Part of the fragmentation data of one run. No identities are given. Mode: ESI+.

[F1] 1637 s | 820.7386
BEGIN PEAKS
549.4822=100
521.5037=26
547.5894=18
535.4903=16
575.5167=15
563.5172=14
577.5297=13
803.7353=10
523.5126=8
561.5308=7
END PEAKS

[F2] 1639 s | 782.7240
BEGIN PEAKS
509.5157=100
523.5103=92
537.5367=85
551.5542=25
495.4902=18
763.8972=14
764.8741=8
565.5863=7
481.5893=3
END PEAKS

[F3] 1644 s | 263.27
BEGIN PEAKS
132.1385=100
END PEAKS

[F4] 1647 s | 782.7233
BEGIN PEAKS
509.5066=100
523.5116=96
537.5372=96
763.8745=20
551.5283=16
495.5058=13
764.8525=11
565.5672=6
END PEAKS

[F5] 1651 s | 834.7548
BEGIN PEAKS
563.5359=100
535.5123=34
549.5433=31
575.5685=18
561.6000=16
577.5585=16
537.5431=11
817.8391=10
547.5432=9
589.5389=5
817.0449=4
591.5833=4
END PEAKS

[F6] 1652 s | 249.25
BEGIN PEAKS
132.1552=100
118.1559=27
231.1830=11
END PEAKS

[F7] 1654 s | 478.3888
BEGIN PEAKS
460.4415=100
461.3477=91
420.3899=23
418.2821=23
443.3723=22
421.3397=21
459.5215=20
419.2379=19
469.5262=13
415.1265=11
442.3496=10
393.2693=10
417.3479=9
436.1278=8
390.3419=8
157.1936=7
435.1474=6
404.2692=6
391.2884=6
389.2943=6
437.2146=6
405.3486=5
434.3693=5
348.3391=5
365.2129=5
307.1062=5
379.3397=5
416.2861=5
374.2358=5
123.0965=5
403.2560=4
249.1238=4
462.3312=4
402.3086=4
341.3624=4
276.8930=4
END PEAKS

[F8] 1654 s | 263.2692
BEGIN PEAKS
132.1384=100
END PEAKS

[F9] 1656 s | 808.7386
BEGIN PEAKS
537.5142=100
535.5535=46
549.5307=37
551.5244=23
523.5052=19
563.5177=15
509.4749=12
521.5143=7
565.5302=7
791.7291=6
536.6296=4
END PEAKS

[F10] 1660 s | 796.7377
BEGIN PEAKS
523.5047=100
551.4986=54
537.5287=45
509.4923=10
495.4733=4
777.8561=4
565.5200=3
END PEAKS

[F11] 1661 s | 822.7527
BEGIN PEAKS
551.5789=100
549.6250=88
523.5674=57
563.5878=44
537.5723=38
577.5818=38
535.5667=24
565.6313=17
805.8782=13
550.7524=5
521.5988=5
579.6106=4
END PEAKS

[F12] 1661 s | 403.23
BEGIN PEAKS
283.2636=100
284.2672=24
384.2285=12
385.2321=4
END PEAKS

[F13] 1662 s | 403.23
BEGIN PEAKS
283.2913=100
329.1237=67
385.2830=35
284.2858=32
384.4007=12
386.2085=10
343.1839=7
361.3145=6
367.3196=4
357.2168=4
273.0076=3
END PEAKS

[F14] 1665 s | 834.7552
BEGIN PEAKS
563.5371=100
537.5078=49
549.5209=41
535.5275=27
561.5305=23
577.5317=17
575.5458=17
817.7964=12
834.7473=10
547.4749=8
817.0495=6
589.5544=4
591.5475=4
END PEAKS

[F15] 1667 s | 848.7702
BEGIN PEAKS
577.5525=100
549.5422=66
575.6509=52
563.5500=21
551.5588=20
831.8557=13
603.5851=9
831.1711=5
561.5665=5
591.5865=5
589.5521=4
547.6004=3
END PEAKS

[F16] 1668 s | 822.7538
BEGIN PEAKS
551.5062=100
549.5897=66
523.5016=20
577.5570=14
537.5266=12
563.5419=10
805.7999=6
535.5173=5
565.5526=5
521.5303=4
579.5743=3
END PEAKS

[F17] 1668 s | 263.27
BEGIN PEAKS
132.1385=100
END PEAKS

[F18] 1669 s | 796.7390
BEGIN PEAKS
523.5427=100
551.5811=54
537.5453=29
796.7483=8
495.5078=7
509.5306=5
END PEAKS

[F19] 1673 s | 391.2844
BEGIN PEAKS
148.9969=100
280.1417=91
279.1039=49
150.0723=46
113.0764=31
375.2139=29
374.2741=24
166.9760=17
71.0855=16
114.1542=13
262.1270=12
168.0544=10
261.2238=10
332.2338=8
356.4371=6
373.4288=5
195.0974=4
384.0440=4
333.2745=3
357.1938=3
346.2740=3
END PEAKS

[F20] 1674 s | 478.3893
BEGIN PEAKS
461.3198=100
460.4235=93
418.2340=32
419.2305=27
459.5190=26
443.3095=25
421.2227=22
420.3400=20
442.3154=14
435.2960=14
469.4253=12
417.3032=10
365.2331=8
433.4039=8
391.2412=8
432.2717=8
434.3284=8
436.4038=8
415.9141=7
393.3145=7
348.3876=7
414.9228=7
379.3223=7
377.3608=6
347.2678=6
390.2737=6
398.2882=6
422.1184=6
293.3075=6
462.2819=6
251.2001=5
403.2233=5
450.4769=5
375.2783=5
404.1414=5
307.2961=5
END PEAKS

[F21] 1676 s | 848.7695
BEGIN PEAKS
577.5402=100
549.5439=54
551.5437=42
575.6017=39
563.5409=15
831.8364=10
547.5453=6
603.5723=5
591.6078=3
561.5518=3
831.0997=3
589.6166=3
END PEAKS

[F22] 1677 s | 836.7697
BEGIN PEAKS
565.6108=100
563.6396=91
537.5959=78
577.6193=51
549.5763=45
551.6056=36
819.8575=14
591.6510=12
535.5823=10
579.6426=7
564.7800=4
END PEAKS

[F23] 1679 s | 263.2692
BEGIN PEAKS
132.1385=100
END PEAKS

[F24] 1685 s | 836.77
BEGIN PEAKS
565.5251=100
563.5745=82
537.5192=54
551.5293=54
577.5582=36
549.5338=36
535.5110=12
579.5674=11
819.8423=10
591.5637=9
END PEAKS

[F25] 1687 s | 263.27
BEGIN PEAKS
132.1383=100
END PEAKS

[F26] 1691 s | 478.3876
BEGIN PEAKS
478.3881=100
461.2948=55
460.4077=43
443.2835=15
418.2309=15
421.3027=9
393.1431=9
419.1610=8
417.2878=7
420.2975=6
433.4777=5
435.2086=4
442.3258=4
347.3360=4
434.3023=4
415.4777=4
398.2487=3
391.2132=3
432.4621=3
462.3274=3
401.2922=3
365.2166=3
414.7118=3
337.3281=2
390.3233=2
394.1003=2
437.2367=2
113.0396=2
375.2150=2
123.0707=2
348.3674=2
447.2417=2
155.1201=2
436.0969=2
321.1620=2
422.3542=2
END PEAKS

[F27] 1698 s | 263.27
BEGIN PEAKS
132.1384=100
END PEAKS

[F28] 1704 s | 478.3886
BEGIN PEAKS
461.3164=100
460.4410=86
419.2193=27
418.2287=25
459.6811=22
421.1964=20
443.2725=15
420.2150=12
435.3397=12
442.2235=12
391.3686=11
393.1621=11
417.3325=10
415.3600=9
434.3144=8
436.2027=7
347.2339=7
431.9573=6
469.4074=6
365.1937=6
404.2267=6
379.2086=6
432.9237=5
403.3586=5
377.1773=5
348.3997=5
437.2420=5
265.1861=5
319.1677=4
405.2453=4
392.2510=4
337.3080=4
361.3021=4
416.4771=4
375.4369=4
123.1415=4
END PEAKS

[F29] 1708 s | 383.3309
BEGIN PEAKS
365.2208=100
323.2397=28
327.1196=23
253.1590=12
295.1167=12
366.2392=11
347.2629=9
325.2253=9
163.1443=8
309.2352=8
247.1816=8
137.0333=7
157.1464=7
267.1084=6
239.2287=6
341.3334=6
337.3135=6
END PEAKS

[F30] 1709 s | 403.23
BEGIN PEAKS
283.2635=100
284.2669=21
384.2281=9
END PEAKS

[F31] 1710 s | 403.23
BEGIN PEAKS
283.2783=100
329.1068=40
284.2737=34
385.2816=25
384.2570=7
343.2429=6
386.2768=5
361.2676=4
END PEAKS

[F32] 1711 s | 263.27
BEGIN PEAKS
132.1384=100
END PEAKS

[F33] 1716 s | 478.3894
BEGIN PEAKS
461.2739=100
460.3628=73
419.2015=28
443.1991=27
418.2306=26
421.2435=23
420.2769=19
459.3949=15
417.4230=14
469.4888=12
434.4250=12
393.1795=11
435.3087=10
391.2686=10
442.1289=9
416.2817=8
415.2968=7
347.4297=7
390.3714=6
377.1155=6
389.1358=6
337.4112=6
365.2585=6
433.2593=6
401.3134=6
432.0667=6
348.2029=5
425.3182=5
404.2784=5
293.1941=5
235.2302=4
375.1794=4
255.1501=4
394.1830=4
379.2148=4
113.1418=4
END PEAKS

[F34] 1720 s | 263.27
BEGIN PEAKS
132.1384=100
END PEAKS

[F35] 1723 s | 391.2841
BEGIN PEAKS
149.0381=100
280.1832=96
150.0202=45
279.1656=42
113.1091=40
374.3109=32
375.2248=26
167.0476=21
262.2199=16
168.0447=12
332.3306=11
261.2395=8
357.2097=7
373.4501=6
195.1952=6
348.2957=5
307.1459=4
356.2169=4
333.2264=4
350.3332=4
384.3137=4
334.2640=4
157.1363=3
346.3738=3
END PEAKS

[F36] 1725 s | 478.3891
BEGIN PEAKS
461.4106=100
460.4027=89
419.1593=37
418.2473=27
443.3018=22
421.2752=21
420.1696=20
393.2687=17
442.4568=11
391.2703=11
434.2836=10
415.2950=9
417.3874=8
433.3535=8
337.2296=7
279.2909=7
435.4029=6
365.2807=6
462.2382=6
405.3006=6
377.2867=6
306.1643=5
307.3568=5
347.3891=5
375.2596=5
404.3225=5
416.3118=5
432.4539=4
361.0823=4
362.2792=4
436.3036=4
398.4040=4
378.2080=4
376.3206=4
263.2186=4
349.3008=4
END PEAKS

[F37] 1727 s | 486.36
BEGIN PEAKS
283.2619=100
102.1280=88
167.8015=62
214.0738=61
151.9941=60
449.4180=58
134.8398=56
215.9796=56
198.9870=56
481.3580=55
123.0826=55
175.9553=51
466.9169=49
239.1258=43
END PEAKS

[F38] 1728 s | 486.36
BEGIN PEAKS
486.3670=100
399.2767=50
469.2713=27
468.3934=25
426.1856=10
428.2268=9
401.1929=7
451.3079=6
450.3159=5
477.5099=5
467.7326=4
398.3064=3
441.3687=3
423.1615=3
442.3644=3
425.3089=2
440.1850=2
356.1779=2
458.5561=2
413.2787=2
410.3162=2
END PEAKS

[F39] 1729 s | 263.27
BEGIN PEAKS
132.1384=100
104.9923=3
END PEAKS

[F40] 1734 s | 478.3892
BEGIN PEAKS
461.2569=100
460.3797=63
421.1624=23
443.2274=22
418.2858=21
419.2146=20
459.4128=16
420.2115=14
391.2928=12
393.1323=11
417.3588=11
435.2732=9
434.3765=8
469.8852=8
404.3369=7
442.3411=7
432.4032=7
394.0594=6
433.4437=6
337.1885=6
415.2718=6
363.3309=6
405.2279=6
157.1103=5
462.3559=5
398.3037=5
251.0594=5
436.4004=5
365.2660=5
291.1700=4
265.1578=4
323.1581=4
253.0285=4
378.2432=4
335.2336=4
375.3783=4
END PEAKS

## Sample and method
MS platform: LTQ Velos ETD
Run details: run type: blank; method: LC-MS/MS lipidomics positive mode
Data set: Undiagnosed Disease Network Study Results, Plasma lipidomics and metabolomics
